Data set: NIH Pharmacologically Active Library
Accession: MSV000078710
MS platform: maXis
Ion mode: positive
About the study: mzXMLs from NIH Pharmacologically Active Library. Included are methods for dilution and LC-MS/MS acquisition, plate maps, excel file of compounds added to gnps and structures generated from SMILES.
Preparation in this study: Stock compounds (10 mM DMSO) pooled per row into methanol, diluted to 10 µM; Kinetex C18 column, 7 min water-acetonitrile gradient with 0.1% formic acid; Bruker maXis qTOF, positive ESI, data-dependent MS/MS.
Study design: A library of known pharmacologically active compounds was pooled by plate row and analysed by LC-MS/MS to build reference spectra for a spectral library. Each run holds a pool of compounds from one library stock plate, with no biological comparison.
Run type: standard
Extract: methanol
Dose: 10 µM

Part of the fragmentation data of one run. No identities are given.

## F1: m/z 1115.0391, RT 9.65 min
112.843;2500 / 139.975;2449 / 173.996;2041 / 176.018;1786 / 191.116;2041 /
192.017;1683 / 193.241;2245 / 194.035;10000 / 195.037;2347 / 196.028;5713 /
197.022;1531 / 199.061;2245 / 237.114;1632 / 259.063;1479 / 314.112;2654 /
540.372;2142 / 557.514;1735 / 645.530;1786 / 907.900;1582 / 923.021;1837 /
943.958;1786 / 946.564;1582

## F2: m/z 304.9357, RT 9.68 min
126.919;4695 / 136.051;5205 / 143.856;3674 / 172.859;3164 / 185.008;2856 /
190.874;3367 / 194.916;4592 / 209.863;4897 / 222.893;5815 / 226.869;4082 /
227.878;4285 / 230.018;3572 / 230.079;3062 / 237.240;3164 / 237.878;2754 /
239.871;4082 / 245.889;8774 / 246.912;4795 / 263.903;10000 / 270.851;4387 /
283.790;4795 / 302.164;3367

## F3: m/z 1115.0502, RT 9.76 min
91.001;1218 / 176.024;1174 / 192.013;2130 / 194.035;10000 / 196.034;4827 /
206.021;1565 / 367.793;1174 / 651.278;1696 / 774.531;1870 / 777.631;1261 /
780.381;1957 / 782.322;782 / 783.152;1044 / 786.124;1218 / 810.625;1218 /
827.967;1740 / 872.446;1348 / 883.480;1740 / 883.989;1174 / 893.036;652 /
943.072;2261 / 965.619;956

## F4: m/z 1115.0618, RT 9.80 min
114.111;1898 / 158.962;1857 / 174.996;1477 / 189.894;1393 / 192.027;1393 /
192.092;1477 / 194.033;10000 / 195.013;2025 / 196.035;3628 / 197.031;1857 /
197.101;1646 / 198.035;970 / 199.101;633 / 487.479;1603 / 629.176;1350 /
775.673;3713 / 790.953;675 / 818.675;1224 / 865.658;1730 / 892.923;1519 /
907.608;1182 / 1006.491;1097

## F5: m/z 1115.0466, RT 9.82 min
133.995;1467 / 135.055;1288 / 192.029;1168 / 194.033;10000 / 195.105;1078 /
196.033;1078 / 197.035;1556 / 202.021;1348 / 204.031;1257 / 433.114;1168 /
532.624;1257 / 556.754;898 / 560.937;1138 / 623.756;1317 / 687.439;1078 /
713.646;988 / 735.730;808 / 796.616;1168 / 853.689;988 / 879.426;1257 /
1037.515;1257 / 1052.900;988

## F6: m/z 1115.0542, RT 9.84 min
156.114;1595 / 173.991;1135 / 176.024;993 / 192.013;1418 / 193.003;1525 /
194.036;10000 / 195.046;1631 / 196.031;3723 / 463.493;1028 / 619.434;1631 /
676.783;780 / 691.656;815 / 698.357;1348 / 781.927;958 / 803.586;1844 /
860.704;815 / 896.185;993 / 903.535;461 / 922.019;1028 / 943.977;532 /
948.679;1135 / 964.506;1277
